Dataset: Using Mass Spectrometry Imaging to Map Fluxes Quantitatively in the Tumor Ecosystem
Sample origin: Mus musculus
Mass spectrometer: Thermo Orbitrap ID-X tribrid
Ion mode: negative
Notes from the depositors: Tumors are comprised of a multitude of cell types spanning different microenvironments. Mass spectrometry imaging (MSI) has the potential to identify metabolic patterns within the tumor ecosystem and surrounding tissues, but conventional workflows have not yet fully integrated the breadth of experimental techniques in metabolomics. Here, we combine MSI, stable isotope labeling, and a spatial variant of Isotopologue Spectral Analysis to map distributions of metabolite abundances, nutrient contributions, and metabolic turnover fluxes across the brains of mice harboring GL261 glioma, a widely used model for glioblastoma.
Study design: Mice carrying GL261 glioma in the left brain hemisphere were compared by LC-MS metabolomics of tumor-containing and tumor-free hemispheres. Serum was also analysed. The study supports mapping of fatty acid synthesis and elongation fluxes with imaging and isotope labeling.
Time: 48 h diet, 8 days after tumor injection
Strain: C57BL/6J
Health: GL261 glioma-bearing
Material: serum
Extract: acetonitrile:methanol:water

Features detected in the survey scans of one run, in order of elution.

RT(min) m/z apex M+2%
4.43 241.111 1.3e4 -
4.43 279.012 9.6e3 -
4.43 179.023 9.2e3 -
4.43 203.051 7.6e3 -
4.43 76.972 7.1e3 -
4.43 255.242 6.0e3 -
4.43 279.015 5.1e3 -
4.43 169.083 5.0e3 -
4.43 157.006 4.1e3 -
4.43 134.036 3.1e3 -
4.43 518.852 3.1e3 -
4.43 652.138 2.6e3 -
4.46 205.059 1.5e5 -
4.46 202.048 3.0e4 16
4.46 207.055 2.4e4 -
4.46 223.083 2.3e4 -
4.46 345.013 2.2e4 -
4.46 303.012 1.5e4 -
4.46 202.050 1.4e4 -
4.46 241.108 1.4e4 -
4.46 277.018 1.3e4 -
4.46 223.085 1.1e4 -
4.46 204.055 9.3e3 -
4.46 181.028 7.4e3 -
4.46 380.990 6.8e3 -
4.46 169.081 6.5e3 -
4.46 180.025 5.4e3 -
4.46 344.016 5.1e3 -
4.46 111.009 4.5e3 -
4.46 226.057 4.3e3 -
4.46 206.052 3.4e3 -
4.46 422.991 3.3e3 -
4.46 117.056 3.1e3 -
4.46 287.137 3.0e3 -
4.46 156.946 2.8e3 -
4.46 152.884 2.6e3 -
4.50 202.038 4.3e4 10
4.50 94.982 2.9e4 -
4.50 199.044 2.8e4 -
4.50 199.043 2.6e4 -
4.50 199.045 2.6e4 -
4.50 136.892 2.1e4 -
4.50 179.021 1.7e4 -
4.50 135.974 1.4e4 -
4.50 207.057 1.2e4 -
4.50 135.975 1.1e4 -
4.50 103.042 9.1e3 -
4.50 199.047 7.8e3 -
4.50 135.975 6.0e3 -
4.50 305.009 5.6e3 -
4.50 335.116 5.4e3 -
4.50 173.009 5.0e3 -
4.50 394.858 4.7e3 -
4.50 90.029 4.6e3 -
4.50 182.031 4.1e3 -
4.50 92.929 3.8e3 -
4.50 302.016 3.7e3 -
4.50 257.242 3.5e3 -
4.53 136.893 8.4e3 -
4.53 216.099 6.7e3 -
4.53 221.155 6.1e3 -
4.53 216.101 5.6e3 -
4.53 111.009 3.5e3 -
4.53 264.076 3.2e3 -
4.53 134.047 3.1e3 -
4.57 91.022 9.2e4 -
4.57 256.062 1.1e4 -
4.57 215.033 8.7e3 -
4.57 268.901 6.0e3 -
4.57 262.080 5.7e3 -
4.57 650.142 4.7e3 -
4.57 300.040 3.2e3 -
4.57 259.072 3.1e3 -
4.61 336.900 6.2e4 -
4.61 256.059 2.1e4 22
4.61 96.960 1.3e4 -
4.61 118.994 1.1e4 -
4.61 208.939 1.1e4 -
4.61 287.912 1.1e4 -
4.61 311.915 1.0e4 -
4.61 210.938 9.2e3 -
4.61 248.057 7.3e3 -
4.61 234.921 6.8e3 -
4.61 135.031 6.2e3 -
4.61 225.026 6.1e3 -
4.61 289.909 5.3e3 -
4.61 138.860 5.2e3 -
4.61 259.069 4.8e3 -
4.61 260.073 4.8e3 -
4.61 258.075 4.2e3 -
4.61 150.887 3.7e3 -
4.61 261.076 3.3e3 -
4.61 191.022 2.9e3 -
4.61 370.869 2.9e3 -
4.64 136.863 8.7e4 -
4.64 209.935 6.1e4 29
4.64 288.910 6.1e4 5
4.64 154.949 1.6e4 -
4.64 239.092 1.4e4 -
4.64 233.924 1.4e4 -
4.64 364.890 1.3e4 43
4.64 390.886 1.2e4 -
4.64 234.924 8.8e3 -
4.64 329.153 6.8e3 -
4.64 195.103 6.3e3 -
4.64 275.935 6.0e3 -
4.64 292.894 3.1e3 -
4.68 148.044 1.3e5 -
4.68 184.021 2.3e4 -
4.68 262.140 1.4e4 -
4.68 153.999 1.0e4 -
4.68 208.941 9.7e3 -
4.68 129.000 7.9e3 -
4.68 338.896 6.9e3 -
4.68 186.017 5.8e3 -
4.68 208.929 5.2e3 -
4.68 213.017 5.2e3 -
4.68 292.891 4.6e3 -
4.68 310.902 3.4e3 -
4.68 78.960 2.9e3 -
4.68 333.916 2.9e3 -
4.68 217.030 2.9e3 -
4.68 397.866 2.6e3 -
4.68 90.010 2.5e3 -
4.71 152.997 1.4e5 -
4.71 78.959 1.2e5 -
4.71 259.131 8.8e4 29
4.71 197.082 3.7e4 -
4.71 156.006 3.5e4 -
4.71 132.955 2.7e4 -
4.71 260.133 2.4e4 -
4.71 156.007 1.6e4 -
4.71 242.078 1.6e4 -
4.71 195.813 1.0e4 -
4.71 262.143 8.9e3 -
4.71 184.022 8.4e3 -
4.71 242.081 7.9e3 -
4.71 250.088 7.3e3 -
4.71 283.072 6.8e3 -
4.71 284.075 5.4e3 -
4.71 263.143 4.3e3 -
4.71 162.077 4.3e3 -
4.71 255.226 4.0e3 -
4.71 285.079 4.0e3 -
4.71 173.425 4.0e3 -
4.71 80.975 3.5e3 -
4.71 225.028 3.4e3 -
4.71 75.963 3.2e3 -
4.71 257.065 3.2e3 -
4.71 315.908 2.7e3 -
4.71 183.042 2.6e3 -
4.75 173.057 2.6e4 -
4.75 248.079 2.2e4 -
4.75 250.086 1.7e4 -
4.75 279.039 1.7e4 -
4.75 249.085 1.6e4 -
4.75 279.041 1.5e4 -
4.75 247.076 1.3e4 -
4.75 246.072 1.1e4 -
4.75 258.924 9.7e3 -
4.75 251.089 9.1e3 -
4.75 251.092 8.0e3 -
4.75 173.059 7.8e3 -
4.75 281.036 7.6e3 -
4.75 247.078 7.5e3 -
4.75 287.150 5.7e3 -
4.75 105.019 5.3e3 -
4.75 246.075 5.3e3 -
4.75 221.157 4.6e3 -
4.75 252.944 4.3e3 -
4.75 347.036 3.8e3 -
4.75 139.017 3.4e3 -
4.75 281.039 3.4e3 -
4.75 210.927 3.1e3 -
4.75 229.108 3.0e3 -
4.75 284.078 2.7e3 -
4.78 244.066 3.6e4 -
4.78 153.031 3.2e4 -
4.78 293.115 3.1e4 -
4.78 249.082 2.0e4 -
4.78 276.934 1.7e4 -
4.78 248.081 1.6e4 -
4.78 203.090 1.5e4 -
4.78 197.084 1.4e4 -
4.78 294.118 1.3e4 -
4.78 295.121 1.1e4 -
4.78 153.092 9.1e3 -
4.78 187.099 8.7e3 -
4.78 296.124 7.0e3 -
4.78 215.035 6.2e3 -
4.78 295.124 6.0e3 -
4.78 243.071 5.7e3 -
4.78 130.997 4.7e3 -
4.78 232.930 4.5e3 -
4.78 392.884 4.4e3 -
4.78 389.890 4.0e3 -
4.78 287.153 3.6e3 -
4.78 393.279 3.5e3 -
4.78 275.938 3.4e3 -
4.78 108.902 3.3e3 -
4.78 217.049 3.1e3 -
4.78 268.904 3.1e3 -
4.78 193.981 2.5e3 -
4.82 312.910 1.1e5 -
4.82 246.058 3.5e4 31
4.82 314.906 3.1e4 -
4.82 240.063 3.0e4 -
4.82 187.098 2.9e4 -
4.82 276.932 2.5e4 10
4.82 261.041 2.4e4 -
4.82 313.909 1.5e4 -
4.82 311.912 1.5e4 -
4.82 142.066 1.3e4 -
4.82 196.067 1.2e4 -
4.82 198.956 1.1e4 -
4.82 443.150 9.5e3 -
4.82 279.236 7.7e3 -
4.82 202.120 7.7e3 -
4.82 407.173 6.4e3 -
4.82 263.038 6.2e3 -
4.82 210.939 5.7e3 -
4.82 254.103 5.2e3 -
4.82 257.925 5.1e3 -
4.82 487.114 4.5e3 -
4.82 234.931 4.4e3 -
4.82 315.905 4.1e3 -
4.82 277.931 3.9e3 -
4.82 178.038 3.0e3 -
4.82 185.023 2.6e3 -
4.85 116.051 9.3e4 -
4.85 330.920 4.3e4 -
4.85 171.103 3.6e4 -
4.85 196.065 2.2e4 -
4.85 258.921 1.8e4 -
4.85 261.044 1.2e4 -
4.85 195.976 9.9e3 -
4.85 242.060 8.5e3 -
4.85 331.919 8.3e3 -
4.85 329.923 8.1e3 -
4.85 270.061 7.6e3 -
4.85 179.056 6.1e3 -
4.85 252.942 6.1e3 -
4.85 193.979 5.5e3 -
4.85 319.000 5.3e3 -
4.85 169.098 5.1e3 -
4.85 396.869 4.9e3 -
4.85 96.972 4.8e3 -
4.85 142.068 4.8e3 -
4.85 440.874 4.6e3 -
4.85 159.093 4.2e3 -
4.85 378.046 4.1e3 -
4.85 197.973 3.6e3 -
4.85 236.108 3.3e3 -
4.85 239.066 3.2e3 -
4.85 208.944 2.9e3 -
4.85 320.997 2.8e3 -
4.89 70.946 1.2e5 -
4.89 136.863 9.9e4 -
4.89 87.973 2.8e4 -
4.89 68.996 2.4e4 -
4.89 269.055 2.2e4 -
4.89 140.976 2.1e4 -
4.89 272.065 2.1e4 -
4.89 198.954 2.0e4 -
4.89 273.068 1.7e4 -
4.89 218.111 1.7e4 -
4.89 332.916 1.6e4 -
4.89 271.061 1.4e4 -
4.89 128.999 1.4e4 -
4.89 89.970 1.2e4 -
4.89 271.064 1.2e4 -
4.89 238.095 1.1e4 -
4.89 145.053 1.1e4 -
4.89 130.996 1.0e4 -
4.89 270.058 9.8e3 -
4.89 208.942 8.6e3 -
4.89 238.097 7.8e3 -
4.89 74.940 7.4e3 -
4.89 140.977 6.2e3 -
4.89 93.002 6.1e3 -
4.89 96.972 6.0e3 -
4.89 155.108 5.6e3 -
4.89 142.974 5.3e3 -
4.89 275.065 5.2e3 -
4.89 134.869 5.1e3 -
4.89 108.920 5.0e3 -
4.89 96.922 5.0e3 -
4.89 125.946 5.0e3 -
4.89 271.052 4.9e3 -
4.89 273.058 4.7e3 -
4.89 123.949 4.6e3 -
4.89 197.958 4.6e3 -
4.89 195.978 4.2e3 -
4.89 290.088 4.1e3 -
4.89 259.921 3.4e3 -
4.89 119.035 3.2e3 -
4.89 146.056 3.2e3 -
4.89 143.046 3.0e3 -
4.89 254.938 2.8e3 -
4.92 88.041 1.2e5 -
4.92 98.967 1.0e5 -
4.92 94.925 1.0e5 -
4.92 72.943 9.0e4 -
4.92 157.087 2.4e4 -
4.92 275.075 2.3e4 34
4.92 142.973 2.0e4 -
4.92 269.057 1.2e4 -
4.92 273.071 9.1e3 -
4.92 274.112 8.1e3 -
4.92 157.089 6.3e3 -
4.92 162.986 5.5e3 -
4.92 144.970 4.6e3 -
4.92 145.054 4.4e3 -
4.96 136.034 1.2e5 -
4.96 138.040 3.9e4 -
4.96 137.037 2.6e4 -
4.96 197.810 1.6e4 -
4.96 146.082 6.0e3 -
4.96 163.986 6.0e3 -
4.96 239.004 4.7e3 -
5.00 134.057 4.6e4 -
5.00 91.051 2.9e4 -
5.00 137.037 2.4e4 -
5.00 170.023 1.3e4 -
5.00 212.979 8.1e3 -
5.00 187.038 7.1e3 -
5.00 152.872 7.1e3 -
5.03 215.093 8.8e4 -
5.03 278.071 2.3e4 -
5.03 152.049 1.8e4 -
5.03 181.029 1.3e4 -
5.03 181.031 7.5e3 -
5.03 134.869 4.4e3 -
5.03 132.871 3.0e3 -
5.03 184.984 2.8e3 -
5.03 132.030 2.6e3 -
5.07 118.993 1.1e5 -
5.07 231.107 1.5e4 -
5.07 162.987 7.4e3 -
5.07 165.042 6.7e3 -
5.07 154.869 5.5e3 -
5.07 168.989 5.4e3 -
5.07 293.072 4.8e3 -
5.07 154.045 4.7e3 -
5.07 89.028 2.9e3 -
5.10 124.015 9.4e4 -
5.10 139.044 6.8e4 -
5.10 173.082 4.4e4 -
5.10 165.041 2.9e4 -
5.10 171.034 2.7e4 -
5.10 191.056 2.1e4 -
5.10 224.983 1.5e4 -
5.10 213.076 1.0e4 -
5.10 318.980 7.4e3 -
5.10 784.152 5.3e3 -
5.10 75.009 5.0e3 -
5.10 213.007 3.3e3 -
5.10 164.836 2.8e3 -
5.10 144.992 2.8e3 -
5.14 91.022 8.7e4 -
5.14 168.020 4.5e4 -
5.14 68.996 2.7e4 -
5.14 276.054 2.1e4 -
5.14 228.087 2.0e4 -
5.14 149.046 1.6e4 -
5.14 228.090 1.3e4 -
5.14 160.842 1.2e4 -
5.14 224.980 1.2e4 -
5.14 173.083 1.2e4 -
5.14 190.051 8.3e3 -
5.14 179.055 7.3e3 -
5.14 173.424 5.0e3 -
5.14 212.980 4.6e3 -
5.14 201.802 4.2e3 -
5.14 487.306 3.2e3 -
5.14 254.220 2.7e3 -
5.17 197.807 1.2e5 -
5.17 357.031 7.0e4 -
5.17 195.810 6.3e4 -
5.17 199.804 2.3e4 -
5.17 199.806 2.0e4 -
5.17 167.014 1.4e4 -
5.17 162.839 1.3e4 -
5.17 245.112 9.6e3 -
5.17 95.952 9.6e3 -
5.17 255.224 7.9e3 -
5.17 190.049 7.4e3 -
5.17 360.099 6.2e3 -
5.17 361.103 3.4e3 -
5.17 136.974 2.8e3 -
5.21 254.980 2.9e4 -
5.21 359.096 1.1e4 -
5.21 189.003 1.0e4 -
5.21 362.968 8.2e3 -
5.21 245.115 6.3e3 -
5.21 129.092 4.7e3 -
5.21 522.935 3.8e3 -
5.21 105.960 3.7e3 -
5.21 112.984 3.7e3 -
5.21 480.349 3.2e3 -
